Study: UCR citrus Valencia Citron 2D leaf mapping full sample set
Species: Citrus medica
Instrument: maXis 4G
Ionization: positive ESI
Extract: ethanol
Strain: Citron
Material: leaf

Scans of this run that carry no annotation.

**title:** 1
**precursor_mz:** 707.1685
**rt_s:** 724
#M/Z|Intensity
707.1695|999
704.1998|27
667.0120|27
447.1521|37
430.0885|48
373.1028|53
358.1382|31
358.0652|37
285.0392|29
285.0032|45
254.0275|27
226.0450|54
225.0466|50
223.0643|30
END

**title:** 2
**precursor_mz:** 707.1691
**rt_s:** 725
#M/Z|Intensity
707.1645|999
509.2571|62
430.0844|53
415.7908|48
371.1027|50
361.0275|44
304.1463|43
302.0640|43
300.0609|67
299.0920|45
261.8466|38
258.8633|54
225.0447|84
223.0631|76
END

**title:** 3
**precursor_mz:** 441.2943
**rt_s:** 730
#M/Z|Intensity
441.3005|999
342.1330|86
330.0659|95
245.0529|124
239.1269|124
201.0245|71
184.8872|95
183.0628|100
149.9902|105
109.9895|128
END

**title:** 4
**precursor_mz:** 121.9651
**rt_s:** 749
#M/Z|Intensity
121.9658|999
110.9217|11
105.0704|12
103.9510|13
98.9484|16
91.9618|22
82.9370|13
80.9457|9
END

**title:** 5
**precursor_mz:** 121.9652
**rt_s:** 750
#M/Z|Intensity
121.9653|999
116.9743|22
114.9781|16
81.0411|20
80.9394|14
END

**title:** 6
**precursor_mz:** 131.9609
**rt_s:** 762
#M/Z|Intensity
131.9599|232
123.9646|214
121.9656|999
120.0104|78
116.9694|69
115.0763|80
100.0128|57
98.0068|48
END

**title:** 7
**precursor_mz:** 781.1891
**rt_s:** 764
#M/Z|Intensity
781.1918|999
779.4879|39
582.0135|37
521.1309|37
447.1188|39
445.1278|63
374.0982|52
373.1085|69
371.1121|70
359.1137|33
357.0696|37
298.0790|47
285.0096|57
226.0450|60
END

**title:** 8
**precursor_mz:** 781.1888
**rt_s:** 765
#M/Z|Intensity
781.1914|999
416.0361|30
373.1017|53
371.1040|103
357.0734|28
356.0717|66
355.0696|51
301.0611|35
299.0649|26
298.0839|26
297.0846|26
225.0422|25
223.0656|40
167.0466|29
END

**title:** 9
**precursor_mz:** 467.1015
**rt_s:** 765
#M/Z|Intensity
467.1023|999
465.2051|35
463.2068|44
448.9696|27
432.0846|40
424.9687|37
411.1791|42
409.7968|32
347.1850|34
252.1451|64
241.1039|39
225.0434|42
159.0860|46
99.0447|51
END

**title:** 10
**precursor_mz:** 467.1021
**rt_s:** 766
#M/Z|Intensity
467.1008|999
451.8305|24
442.3128|23
397.7952|23
350.2562|20
297.7959|19
284.8083|35
279.0822|18
253.1130|29
224.0661|22
208.1036|26
170.0288|21
168.0401|26
123.0413|26
END

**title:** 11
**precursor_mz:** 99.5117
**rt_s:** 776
#M/Z|Intensity
98.0079|752
97.0076|999
88.0049|740
79.9974|306
END

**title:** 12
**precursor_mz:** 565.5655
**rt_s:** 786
#M/Z|Intensity
565.5711|999
405.3475|114
395.1369|69
327.3373|114
310.3834|66
310.3110|900
309.3485|78
309.3237|144
299.3104|99
294.0076|66
283.2785|437
282.2807|879
281.2933|99
215.9991|66
END

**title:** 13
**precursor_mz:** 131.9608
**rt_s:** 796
#M/Z|Intensity
131.9590|193
123.9619|52
121.9657|999
END

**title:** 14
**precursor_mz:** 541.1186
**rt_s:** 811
#M/Z|Intensity
541.1219|999
521.1414|170
505.1143|80
494.2486|72
435.0245|80
417.0320|77
349.2449|80
346.9673|109
301.0610|93
299.0597|144
202.9905|85
190.9035|80
185.9722|91
125.0358|80
END

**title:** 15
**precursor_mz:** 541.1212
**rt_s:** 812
#M/Z|Intensity
541.1218|999
538.1636|61
537.5383|46
537.1646|78
536.1639|80
522.1397|32
521.1458|82
506.1060|42
505.1111|51
417.0389|36
301.0555|86
300.0642|56
299.0623|89
167.0522|39
END

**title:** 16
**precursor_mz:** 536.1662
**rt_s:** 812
#M/Z|Intensity
536.1658|101
520.1517|193
519.1351|238
504.1049|278
503.1060|272
359.0273|146
301.0560|145
300.0644|272
299.0615|999
281.0525|312
225.0398|97
168.0544|108
167.0586|106
149.0458|116
END

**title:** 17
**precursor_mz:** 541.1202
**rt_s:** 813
#M/Z|Intensity
541.1222|999
538.1655|99
537.1600|54
536.1691|48
525.1233|27
521.1333|43
519.1497|30
505.1040|67
504.1030|29
301.0587|64
300.0641|30
299.0608|59
281.0487|30
149.0421|35
END

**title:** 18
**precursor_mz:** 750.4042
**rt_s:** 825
#M/Z|Intensity
712.3856|158
711.3787|478
711.2497|42
710.4694|35
710.3833|306
709.3821|999
709.2654|30
695.3483|66
693.3553|150
489.2006|34
487.1776|38
387.1972|35
331.1451|28
271.0733|37
END

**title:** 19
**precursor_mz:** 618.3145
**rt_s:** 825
#M/Z|Intensity
577.2993|218
577.2736|244
524.2305|235
523.2319|183
523.1924|135
522.2258|366
521.2227|999
343.0543|125
335.0697|533
333.0702|883
317.0407|260
316.0594|183
287.1046|125
237.1054|222
END

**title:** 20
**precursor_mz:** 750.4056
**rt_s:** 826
#M/Z|Intensity
713.3895|31
712.3792|110
711.3809|539
710.3810|295
709.3793|999
696.3467|32
695.3499|32
694.3556|71
693.3521|146
489.1901|52
473.1667|34
471.1531|66
447.1557|47
331.1408|44
END

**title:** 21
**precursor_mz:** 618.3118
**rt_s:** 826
#M/Z|Intensity
579.2673|146
577.2804|306
522.2198|194
521.2228|656
334.0990|109
334.0636|95
333.0643|999
319.0335|109
317.0498|126
315.0572|235
299.0229|153
271.0711|126
205.0088|102
191.1454|109
END

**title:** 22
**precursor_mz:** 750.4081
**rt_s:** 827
#M/Z|Intensity
713.3984|33
712.3766|148
711.3806|461
710.3866|430
709.4712|35
709.3816|999
696.3523|29
695.3486|35
694.3964|32
694.3577|80
693.3505|101
637.3000|37
471.1479|33
299.0274|29
END

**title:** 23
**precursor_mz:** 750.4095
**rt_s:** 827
#M/Z|Intensity
713.3840|31
712.3889|238
711.3837|431
710.3853|498
709.3835|999
696.3628|24
695.3552|51
694.3506|31
693.3560|117
637.2959|31
387.2109|24
335.0660|31
331.1407|41
299.0294|38
END

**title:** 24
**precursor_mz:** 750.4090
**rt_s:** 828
#M/Z|Intensity
713.3881|30
712.3804|150
711.3802|364
710.3838|461
709.3810|999
696.3439|18
695.3499|29
694.3470|43
693.3518|96
473.1527|15
471.1693|18
387.2031|19
331.1435|26
219.0904|49
END

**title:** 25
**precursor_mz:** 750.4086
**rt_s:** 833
#M/Z|Intensity
713.3868|52
712.3867|141
711.3804|371
710.3831|546
709.3815|999
696.3412|62
694.3773|69
693.3402|88
471.1525|61
409.2270|53
408.1726|43
387.2084|114
333.0669|86
331.1522|54
END

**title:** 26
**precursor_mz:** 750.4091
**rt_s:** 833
#M/Z|Intensity
712.3837|148
711.3784|430
710.3839|522
709.3804|999
709.3188|64
695.3464|62
694.3704|42
693.3538|42
653.3167|58
560.9841|38
409.2405|53
335.0584|46
331.1478|41
219.1017|40
END

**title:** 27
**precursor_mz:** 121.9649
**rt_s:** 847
#M/Z|Intensity
121.9650|999
83.0538|17
END

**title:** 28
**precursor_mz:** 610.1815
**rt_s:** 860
#M/Z|Intensity
610.1838|532
357.0623|112
356.0671|338
355.0673|999
299.0603|228
287.0022|80
285.0076|149
281.0519|131
268.9754|88
239.0936|372
221.0829|127
167.0542|155
149.0434|95
147.0647|81
END

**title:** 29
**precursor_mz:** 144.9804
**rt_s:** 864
#M/Z|Intensity
144.9803|342
133.9603|16
131.9607|115
123.9621|81
122.9687|11
121.9645|999
END

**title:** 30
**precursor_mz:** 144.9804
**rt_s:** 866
#M/Z|Intensity
144.9802|364
133.9582|17
131.9595|120
123.9618|76
122.9679|17
121.9645|999
END

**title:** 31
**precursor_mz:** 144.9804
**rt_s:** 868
#M/Z|Intensity
144.9801|383
133.9572|17
131.9602|106
123.9630|80
122.9687|18
121.9645|999
END

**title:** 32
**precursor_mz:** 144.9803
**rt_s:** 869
#M/Z|Intensity
144.9803|352
133.9590|13
131.9599|143
123.9630|80
122.9658|23
121.9646|999
103.9520|17
END

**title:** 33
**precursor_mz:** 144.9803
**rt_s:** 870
#M/Z|Intensity
144.9807|350
131.9598|134
123.9628|78
121.9645|999
103.9527|13
END

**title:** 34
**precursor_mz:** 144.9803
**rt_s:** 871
#M/Z|Intensity
144.9804|422
133.9575|32
131.9600|130
123.9627|94
122.9681|12
121.9645|999
103.9542|13
END

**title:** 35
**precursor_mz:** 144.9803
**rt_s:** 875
#M/Z|Intensity
144.9805|494
133.9578|11
131.9601|149
123.9628|59
121.9644|999
END

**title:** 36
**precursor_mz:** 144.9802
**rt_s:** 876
#M/Z|Intensity
144.9803|512
131.9598|148
123.9626|55
122.9676|15
121.9643|999
END

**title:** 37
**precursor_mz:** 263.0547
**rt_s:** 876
#M/Z|Intensity
206.0179|77
205.0188|164
204.0166|668
193.0001|90
190.9964|340
182.9982|324
182.0050|122
181.0007|999
179.0061|59
146.9777|140
144.9796|410
139.9749|135
123.9628|135
121.9645|578
END

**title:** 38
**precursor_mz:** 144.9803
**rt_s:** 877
#M/Z|Intensity
144.9802|493
131.9598|159
123.9626|56
122.9675|15
121.9645|999
103.9536|11
END

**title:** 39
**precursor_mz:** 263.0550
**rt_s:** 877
#M/Z|Intensity
206.0107|302
204.0578|111
204.0185|794
190.9989|129
182.9987|159
182.0035|134
180.9995|999
162.9894|99
162.0077|104
146.9778|286
144.9807|745
131.9585|219
123.9613|108
121.9629|335
END

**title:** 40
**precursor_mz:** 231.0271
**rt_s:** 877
#M/Z|Intensity
231.0269|347
219.0279|114
214.1130|94
185.8906|90
181.0013|80
172.9958|163
171.9920|999
158.9707|87
148.9735|992
148.0821|90
138.9819|66
135.8307|125
130.9657|90
80.9481|90
END

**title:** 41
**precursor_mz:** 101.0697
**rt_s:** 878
#M/Z|Intensity
101.0696|999
98.0064|253
89.0018|133
88.0039|76
79.9959|95
END

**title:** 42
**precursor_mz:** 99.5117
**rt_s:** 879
#M/Z|Intensity
98.0066|309
97.1200|27
97.0097|999
94.9406|14
93.9603|29
92.9462|14
89.0000|59
88.0044|299
78.9988|74
75.9144|14
74.9363|34
END

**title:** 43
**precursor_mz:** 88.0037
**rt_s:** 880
#M/Z|Intensity
75.0007|999
END

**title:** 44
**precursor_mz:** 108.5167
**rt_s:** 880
#M/Z|Intensity
107.0164|199
106.0127|52
105.0129|61
98.0122|999
97.0114|132
96.0109|117
94.9432|24
88.0029|108
82.9501|37
80.9365|28
END

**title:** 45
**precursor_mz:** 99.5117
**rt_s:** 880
#M/Z|Intensity
98.0065|389
97.0086|999
94.9439|19
94.0123|16
91.9656|12
89.0026|102
88.0782|26
88.0042|435
85.0800|17
82.0635|16
79.9956|28
78.9982|53
74.9369|85
END

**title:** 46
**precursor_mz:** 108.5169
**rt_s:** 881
#M/Z|Intensity
100.9444|192
98.9518|108
98.9295|131
98.0121|708
97.9863|169
97.0083|141
96.0082|619
95.0106|108
90.9122|131
87.0037|999
86.0094|291
85.9881|155
85.0071|131
77.9985|460
END

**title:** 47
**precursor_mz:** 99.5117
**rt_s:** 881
#M/Z|Intensity
98.0068|348
97.0090|999
96.0094|36
89.0910|23
89.0012|277
88.0034|610
87.0034|149
86.9384|23
78.9976|115
77.9993|40
74.9418|33
END

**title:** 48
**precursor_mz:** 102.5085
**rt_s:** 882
#M/Z|Intensity
101.0052|198
100.0060|130
99.0036|69
98.0259|76
97.0280|859
91.9992|118
91.0000|206
89.0257|66
88.0226|999
79.0167|397
END

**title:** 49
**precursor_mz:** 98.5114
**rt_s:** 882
#M/Z|Intensity
97.0098|565
96.9761|30
96.0084|929
95.0098|62
89.9670|35
89.9292|40
89.0028|43
88.0235|69
88.0043|281
87.0039|999
83.9946|35
81.0445|31
77.9990|39
END

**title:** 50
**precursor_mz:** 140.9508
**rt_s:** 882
#M/Z|Intensity
140.9507|999
135.0003|46
131.9727|103
126.0408|72
119.9523|54
118.9436|97
117.9324|54
116.9839|308
113.9627|141
108.9580|60
101.9414|66
99.9474|54
98.9779|83
90.9492|60
END

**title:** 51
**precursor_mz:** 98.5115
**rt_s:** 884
#M/Z|Intensity
97.0093|188
96.0329|34
96.0089|852
95.9794|23
95.0183|18
90.9475|38
88.0264|23
88.0048|144
87.0868|19
87.0033|999
86.9501|20
86.0056|19
79.0146|37
77.9970|52
END

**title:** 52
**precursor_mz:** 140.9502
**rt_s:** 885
#M/Z|Intensity
140.9513|999
135.9492|48
134.9946|81
129.9582|37
128.9514|39
118.9445|71
117.9329|43
116.9849|48
108.9573|33
107.9482|46
102.9481|59
98.9750|117
97.9655|41
90.9473|189
END

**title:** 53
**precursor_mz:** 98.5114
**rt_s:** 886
#M/Z|Intensity
97.0095|202
96.0086|999
90.9466|14
88.0215|33
88.0025|39
87.0034|990
86.0053|98
78.9999|26
77.9988|105
END

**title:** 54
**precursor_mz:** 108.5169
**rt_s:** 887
#M/Z|Intensity
106.0334|210
105.0133|78
99.9429|35
99.0111|35
98.9465|36
98.0166|39
97.0257|86
96.0087|519
88.0231|71
87.0279|52
87.0041|999
86.0045|197
77.9985|105
76.9993|45
END

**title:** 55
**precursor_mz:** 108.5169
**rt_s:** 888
#M/Z|Intensity
106.0342|98
99.9484|25
98.0129|259
97.9910|43
97.0300|105
96.0083|958
95.0092|46
90.9483|27
87.0038|999
86.0262|63
86.0076|113
77.9988|116
END

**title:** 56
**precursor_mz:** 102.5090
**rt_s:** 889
#M/Z|Intensity
100.0047|39
97.0275|559
91.0296|100
90.9954|110
88.0232|999
83.9128|44
79.0164|411
END

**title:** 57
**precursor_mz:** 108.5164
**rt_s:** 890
#M/Z|Intensity
106.0321|393
105.0133|102
99.0141|34
98.0125|33
97.0280|211
96.0086|999
95.0101|236
90.9453|54
88.0048|63
87.1101|44
87.0032|665
86.0054|302
77.9972|44
77.9421|47
END

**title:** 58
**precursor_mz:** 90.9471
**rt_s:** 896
#M/Z|Intensity
90.9480|194
88.0220|274
88.0038|738
87.0040|999
83.9944|143
79.0165|93
74.9665|101
END

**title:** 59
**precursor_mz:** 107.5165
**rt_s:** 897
#M/Z|Intensity
105.9329|136
105.0133|61
103.9221|56
100.9339|54
99.9452|104
97.9528|31
96.0086|980
95.0103|111
90.9392|50
89.9366|38
87.0032|999
86.0071|138
82.9961|52
77.9947|153
END

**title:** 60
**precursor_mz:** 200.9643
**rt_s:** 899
#M/Z|Intensity
177.9535|388
176.9729|181
159.9671|282
159.9486|145
158.9618|365
155.9759|193
153.9557|133
146.9615|258
136.9527|679
132.9552|166
129.9512|196
128.9510|465
118.9416|999
90.9480|196
END

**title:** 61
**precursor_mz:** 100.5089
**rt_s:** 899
#M/Z|Intensity
98.0073|151
97.0091|346
96.0075|999
93.0022|69
92.9453|78
90.9480|459
88.9509|91
87.0038|722
81.9386|125
79.0011|112
76.9325|91
74.9371|61
END
